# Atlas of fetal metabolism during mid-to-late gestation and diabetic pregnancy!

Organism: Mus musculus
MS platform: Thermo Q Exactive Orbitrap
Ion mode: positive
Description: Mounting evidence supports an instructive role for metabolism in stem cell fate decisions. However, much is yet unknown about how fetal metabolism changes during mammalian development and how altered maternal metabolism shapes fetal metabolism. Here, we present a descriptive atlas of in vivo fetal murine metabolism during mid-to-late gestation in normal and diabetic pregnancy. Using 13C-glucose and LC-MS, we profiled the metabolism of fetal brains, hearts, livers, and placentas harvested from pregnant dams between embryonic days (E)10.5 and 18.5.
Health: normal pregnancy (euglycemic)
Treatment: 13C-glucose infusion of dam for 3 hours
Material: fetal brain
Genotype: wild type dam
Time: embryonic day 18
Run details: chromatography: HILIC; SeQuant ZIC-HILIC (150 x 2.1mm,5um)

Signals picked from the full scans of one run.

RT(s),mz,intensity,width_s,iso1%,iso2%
18,394.044,5.2e3,64,-,-
18,251.126,4.4e3,44,-,-
21,229.126,5.1e3,24,-,-
21,299.159,4.8e3,20,-,-
21,208.001,4.7e3,61,-,-
21,161.117,4.7e3,41,-,-
21,78.956,4.2e3,24,-,-
25,113.060,5.0e3,48,-,-
25,190.116,4.0e3,14,-,-
28,116.107,5.0e3,28,-,-
28,268.103,3.8e3,27,-,-
31,171.120,8.7e3,37,-,-
31,312.143,5.0e3,48,-,-
35,212.127,4.6e4,24,-,-
35,627.112,6.0e3,41,-,-
41,153.050,4.6e3,37,-,-
45,175.107,4.5e3,48,-,-
45,234.917,4.2e3,41,-,-
45,355.287,4.2e3,37,-,-
48,154.990,9.9e3,17,-,-
48,205.143,4.6e3,51,-,-
48,97.991,4.4e3,48,-,-
52,201.148,4.6e3,44,-,-
52,294.132,4.4e3,37,-,-
55,308.090,4.3e3,34,-,-
58,200.172,4.3e3,37,-,-
58,243.194,4.1e3,17,-,-
62,194.153,6.4e3,41,-,-
62,262.123,5.3e3,20,-,-
62,141.065,4.9e3,17,-,-
65,174.148,4.7e3,24,-,-
69,212.129,5.5e4,57,-,-
69,171.185,1.2e4,51,-,-
69,171.105,6.1e3,41,-,-
69,254.149,5.5e3,58,-,-
72,212.177,4.8e4,20,-,-
72,199.096,5.6e3,30,-,-
72,421.171,4.7e3,27,-,-
72,143.070,4.5e3,41,-,-
76,104.042,5.3e3,24,-,-
79,212.010,3.8e4,13,-,-
85,884.540,1.9e5,12,-,-
91,729.587,1.8e5,26,-,-
91,451.162,1.7e5,26,-,-
91,536.163,1.7e5,24,-,-
91,78.503,1.7e5,21,-,-
91,468.388,1.7e5,18,-,-
91,496.419,1.7e5,26,-,-
91,570.455,1.7e5,12,-,-
91,424.361,1.7e5,21,-,-
91,576.408,1.6e5,8,-,-
91,81.618,1.6e5,23,-,-
91,78.279,1.4e5,26,-,-
93,280.199,1.8e5,15,-,-
93,128.107,1.8e5,24,-,-
93,84.284,1.8e5,21,-,-
93,789.615,1.7e5,32,-,-
93,81.170,1.3e5,15,-,-
93,81.069,1.2e5,12,-,-
97,718.535,1.8e5,32,-,-
97,296.294,1.8e5,32,-,-
97,97.100,1.8e5,27,-,-
97,153.090,1.7e5,42,-,-
97,746.602,1.6e5,23,-,-
97,141.136,1.6e5,27,-,-
97,228.195,1.6e5,41,-,-
97,306.299,1.3e5,26,-,-
100,196.169,1.8e5,24,-,-
100,532.383,1.7e5,23,-,-
100,308.294,1.7e5,29,-,-
100,611.531,1.6e5,27,-,-
100,236.112,1.6e5,15,-,-
100,70.820,1.5e5,38,-,-
100,380.335,1.4e5,24,-,-
100,205.143,1.4e5,18,-,-
100,731.603,1.4e5,29,-,-
100,270.278,1.3e5,36,-,-
103,71.084,1.8e5,32,-,-
103,182.153,1.7e5,33,-,-
103,755.538,1.4e5,45,-,-
106,520.338,1.8e5,18,-,-
108,398.325,1.8e5,15,-,-
108,432.279,1.7e5,12,-,-
108,226.179,1.4e5,15,-,-
108,245.185,1.4e5,12,-,-
108,502.293,1.1e5,24,-,-
111,509.277,7.0e4,18,-,-
114,244.226,1.9e5,9,-,-
114,221.164,1.8e5,12,-,-
114,158.117,1.7e5,36,-,-
114,207.137,1.5e5,24,-,-
114,180.101,1.3e5,15,-,-
117,198.148,1.9e5,24,-,-
117,290.194,1.9e5,9,-,-
117,203.138,1.8e5,34,-,-
117,149.096,1.0e5,28,-,-
117,219.112,9.3e4,12,-,-
117,226.143,8.8e4,21,-,-
117,590.359,7.7e4,19,-,-
117,107.085,7.6e4,28,-,-
117,518.319,7.2e4,34,-,-
117,159.112,5.6e4,233,-,-
120,216.159,1.8e5,15,-,-
120,196.096,1.7e5,9,-,-
120,186.112,1.7e5,18,-,-
120,244.154,1.6e5,12,-,-
120,218.138,1.5e5,21,-,-
120,121.101,1.3e5,21,-,-
120,214.143,1.3e5,18,-,-
120,117.091,1.3e5,18,-,-
120,125.096,1.3e5,19,-,-
120,171.101,1.2e5,12,-,-
120,276.180,1.2e5,12,-,-
120,228.122,1.2e5,19,-,-
120,217.106,9.3e4,15,-,-
120,169.085,6.8e4,22,-,-
123,194.084,1.5e5,15,-,-
123,137.080,1.4e5,34,-,-
126,194.117,1.8e5,63,-,-
126,260.185,1.8e5,28,-,-
126,146.117,1.5e5,34,-,-
126,283.228,1.5e5,16,-,-
126,383.325,1.4e5,22,27,-
126,585.531,1.4e5,28,-,-
126,125.071,9.7e4,28,-,-
126,101.071,7.0e4,32,-,-
126,157.169,4.5e4,19,-,-
130,151.096,1.8e5,32,-,-
130,192.068,1.8e5,48,-,-
130,462.296,1.7e5,13,-,-
130,168.122,1.5e5,25,-,-
130,130.086,1.2e5,47,-,-
130,280.388,6.7e4,13,-,-
130,320.234,5.9e4,19,-,-
130,162.112,4.8e4,45,-,-
133,143.081,1.7e5,22,-,-
133,311.304,1.0e5,37,-,-
133,197.093,6.7e4,32,-,-
133,180.065,4.4e4,45,-,-
133,304.210,3.5e4,45,-,-
136,131.118,1.7e5,32,-,-
136,100.076,6.0e4,51,-,-
136,329.004,3.9e4,106,-,-
136,174.021,3.5e4,42,-,-
136,215.163,3.0e4,35,-,-
139,173.128,1.0e5,35,-,-
139,152.047,1.0e5,118,-,-
139,234.133,9.9e4,89,-,-
139,132.102,4.7e4,35,-,-
139,207.123,4.0e4,135,-,-
142,86.060,9.4e4,63,-,-
142,579.366,4.9e4,22,-,-
142,251.102,4.4e4,42,-,-
142,216.122,3.3e4,29,-,-
142,178.035,2.0e4,157,-,-
146,445.163,9.8e4,84,-,-
146,212.127,6.2e4,61,-,-
146,190.049,6.1e4,64,-,-
146,141.113,2.5e4,64,-,-
146,434.333,2.3e4,29,-,-
146,169.133,2.1e4,211,-,-
149,127.050,6.4e4,29,-,-
149,243.097,5.4e4,29,-,-
149,509.183,4.0e4,32,-,-
149,214.252,3.2e4,32,-,-
149,265.078,3.1e4,35,-,-
149,159.101,2.5e4,42,-,-
149,225.159,1.9e4,29,-,-
149,166.974,1.7e4,61,-,-
149,169.097,1.7e4,39,-,-
152,404.325,8.4e4,16,-,-
152,123.040,7.9e4,16,-,-
152,150.058,5.9e4,35,-,-
152,212.083,5.8e4,16,-,-
152,161.092,5.3e4,51,-,-
152,124.052,4.6e4,23,-,-
152,123.019,4.0e4,29,-,-
152,332.330,3.5e4,32,-,-
152,176.037,2.4e4,35,-,-
152,154.097,1.9e4,29,-,-
152,287.060,1.7e4,16,-,-
155,160.096,1.3e5,54,-,-
155,476.165,6.2e4,32,-,-
155,170.092,4.3e4,39,-,-
155,251.138,3.6e4,45,-,-
155,145.097,2.9e4,51,-,-
155,90.055,1.8e4,48,-,-
155,280.128,1.4e4,39,-,-
158,144.065,1.3e5,68,13,22
158,154.049,4.8e4,35,-,-
158,123.060,3.7e4,19,-,-
158,123.069,3.5e4,19,-,-
158,128.953,3.5e4,71,-,-
158,269.160,1.9e4,42,-,-
158,222.079,1.8e4,52,-,-
158,212.137,1.6e4,13,-,-
158,250.110,1.6e4,13,-,-
162,123.071,2.7e4,32,-,-
162,247.172,2.7e4,35,-,-
162,123.051,2.7e4,23,-,-
162,212.032,2.6e4,80,-,-
162,107.070,1.5e4,78,-,-
162,123.047,1.5e4,16,-,-
165,209.068,6.1e4,74,-,-
165,147.076,5.1e4,32,-,-
165,142.086,4.6e4,145,-,-
165,216.066,3.1e4,68,-,-
165,159.076,3.0e4,32,-,-
165,251.053,2.2e4,71,-,-
165,203.183,2.2e4,201,-,-
165,215.076,1.6e4,55,-,-
168,193.094,1.5e5,84,-,-
168,139.050,5.9e4,87,-,-
168,304.299,4.4e4,52,28,-
168,159.014,2.9e4,19,-,-
168,115.050,2.9e4,26,-,-
168,233.091,2.8e4,42,-,-
168,129.066,2.1e4,48,-,-
168,380.085,1.7e4,42,-,-
168,241.104,1.7e4,39,-,-
171,219.133,7.8e4,52,-,-
171,189.123,6.9e4,80,-,-
171,256.058,6.0e4,87,-,-
171,282.333,3.1e4,13,-,-
171,262.023,2.0e4,42,-,-
171,252.108,1.7e4,36,-,-
171,104.042,1.2e4,42,-,-
171,234.065,1.1e4,26,-,-
175,210.134,1.9e4,32,-,-
175,266.138,1.9e4,48,-,-
175,232.141,1.6e4,42,-,-
175,225.122,1.3e4,68,-,-
178,168.065,1.1e5,29,-,-
178,169.060,9.2e4,45,-,-
178,154.060,3.5e4,39,-,-
178,164.037,2.1e4,49,-,-
178,308.083,1.8e4,19,-,-
178,279.133,1.7e4,45,-,-
178,117.102,1.7e4,58,-,-
178,317.153,1.5e4,93,-,-
178,243.136,1.5e4,80,-,-
178,109.032,1.2e4,26,-,-
181,224.091,4.3e4,45,-,-
181,240.101,2.0e4,42,-,-
181,178.053,2.0e4,78,-,-
181,150.054,1.8e4,32,-,-
181,170.081,1.8e4,74,-,-
181,117.055,1.6e4,45,-,-
181,118.123,1.6e4,29,-,-
181,254.101,1.5e4,32,-,-
181,180.044,1.4e4,52,-,-
181,99.055,1.2e4,100,-,-
184,286.102,8.8e4,39,15,-
184,206.080,7.4e4,32,-,-
184,462.150,5.8e4,29,-,-
184,148.133,5.1e4,42,-,-
184,260.159,3.4e4,52,-,-
184,377.144,3.1e4,42,-,-
184,305.084,2.6e4,32,-,-
184,229.081,2.3e4,29,-,-
184,113.071,2.1e4,39,-,-
184,273.045,1.8e4,20,-,-
184,316.149,1.4e4,48,-,-
184,219.018,1.3e4,39,-,-
184,225.089,1.1e4,26,-,-
184,266.105,1.0e4,16,-,-
184,300.200,1.0e4,16,-,-
187,151.061,1.8e5,39,8,-
187,309.325,9.9e4,52,24,-
187,154.990,8.4e4,22,-,-
187,217.118,6.5e4,65,-,-
187,168.101,3.5e4,45,-,-
187,220.074,3.2e4,16,-,-
187,232.117,2.3e4,64,-,-
187,223.107,1.8e4,45,-,-
187,180.087,1.8e4,55,-,-
187,206.047,1.6e4,71,-,-
187,334.111,1.3e4,23,-,-
187,143.154,1.3e4,32,-,-
187,273.143,1.3e4,39,-,-
187,200.164,1.1e4,26,-,-
191,220.108,1.2e5,42,-,-
191,312.129,9.1e4,45,13,-
191,98.023,2.4e4,49,-,-
191,164.091,1.9e4,52,-,-
191,475.168,1.6e4,26,-,-
194,220.078,6.8e4,52,-,-
194,262.143,1.3e4,87,-,-
194,264.158,1.2e4,74,-,-
194,279.092,1.1e4,45,-,-
194,438.377,1.0e4,23,-,-
194,191.048,1.0e4,29,-,-
197,453.186,1.5e5,39,19,-
197,246.113,8.9e4,49,-,-
197,284.106,2.8e4,42,-,-
197,462.212,2.5e4,36,-,-
197,220.135,2.4e4,49,-,-
197,165.086,2.1e4,42,-,-
197,237.122,1.5e4,80,-,-
197,227.200,1.3e4,29,-,-
197,353.206,1.2e4,58,-,-
197,197.153,1.0e4,26,-,-
200,220.128,8.8e4,52,-,-
200,220.033,5.5e4,26,-,-
200,264.081,4.7e4,39,-,-
200,220.205,4.6e4,29,-,-
200,220.103,4.1e4,42,-,-
200,113.035,3.5e4,42,-,-
200,245.117,2.0e4,45,-,-
200,405.198,1.9e4,103,-,-
200,239.063,1.4e4,32,-,-
200,191.102,1.4e4,29,-,-
200,156.998,1.0e4,13,-,-
204,258.073,1.3e5,42,9,-
204,184.096,9.6e4,58,-,-
204,217.081,7.9e4,55,20,-
204,221.115,5.7e4,45,-,-
204,280.161,1.7e4,119,-,-
204,480.229,1.5e4,39,-,-
207,461.209,1.2e5,39,-,-
207,220.106,1.1e5,49,-,-
207,479.190,8.3e4,45,-,-
207,281.294,6.9e4,55,21,-
207,150.112,4.7e4,52,-,-
207,269.100,2.3e4,42,-,-
207,135.075,2.0e4,29,-,-
207,213.112,1.2e4,68,-,-
210,220.082,8.5e4,55,-,-
210,90.055,6.2e4,45,-,-
210,220.126,5.2e4,64,-,-
210,220.202,4.8e4,16,-,-
210,220.131,3.9e4,64,-,-
210,220.161,2.4e4,45,-,-
210,255.144,2.1e4,39,-,-
210,311.126,1.8e4,55,-,-
210,346.072,1.6e4,42,-,-
210,271.113,1.4e4,29,-,-
210,416.026,1.3e4,65,-,-
210,247.117,1.2e4,23,-,-
210,172.060,9.6e3,26,-,-
213,256.164,1.0e5,169,-,-
213,114.055,8.2e4,16,-,-
213,182.055,8.0e4,39,-,-
213,220.151,5.5e4,36,-,-
213,245.094,5.1e4,52,-,-
213,324.090,5.1e4,45,-,-
213,276.195,4.4e4,227,-,-
213,257.112,3.7e4,42,-,-
213,220.092,3.4e4,32,-,-
213,390.222,3.3e4,58,-,-
213,212.072,2.6e4,19,-,-
213,220.139,2.4e4,39,-,-
213,427.153,1.6e4,32,-,-
213,182.102,1.4e4,26,-,-
213,238.179,1.3e4,58,-,-
213,162.997,1.3e4,13,-,-
213,156.065,1.2e4,19,-,-
217,146.081,1.3e5,45,-,-
217,242.112,6.8e4,39,-,-
217,220.029,6.7e4,45,-,-
217,182.048,6.4e4,35,-,-
217,313.174,6.3e4,243,-,-
217,342.201,4.8e4,61,-,-
217,234.981,3.6e4,51,-,-
217,148.087,2.2e4,32,-,-
217,227.102,1.9e4,97,-,-
217,189.148,1.7e4,106,-,-
217,346.159,1.6e4,45,-,-
217,271.091,1.5e4,32,-,-
217,468.242,1.3e4,49,-,-
217,270.180,1.3e4,32,-,-
217,278.116,1.2e4,26,-,-
220,190.014,8.1e4,35,-,-
220,200.091,5.7e4,45,-,-
220,185.059,5.6e4,32,-,-
220,423.082,5.0e4,48,-,-
220,212.125,4.8e4,32,-,-
220,246.144,3.4e4,39,-,-
220,126.066,3.2e4,42,-,-
220,235.117,2.8e4,144,-,-
220,480.193,1.9e4,39,-,-
220,355.171,1.9e4,19,-,-
220,231.143,1.9e4,110,-,-
220,431.105,1.6e4,16,-,-
220,360.118,1.5e4,35,-,-
220,176.070,1.4e4,19,-,-
220,209.058,1.2e4,19,-,-
220,174.127,1.1e4,71,-,-
223,171.076,1.3e5,42,-,-
223,215.138,9.1e4,22,-,-
223,211.996,7.5e4,35,-,-
223,401.101,7.1e4,32,-,-
223,192.086,6.3e4,42,-,-
223,218.102,5.2e4,48,-,-
223,126.022,4.5e4,32,-,-
223,205.118,3.3e4,39,-,-
223,175.107,2.5e4,84,-,-
223,137.058,2.5e4,32,-,-
223,258.169,2.4e4,23,-,-
223,293.077,1.5e4,16,-,-
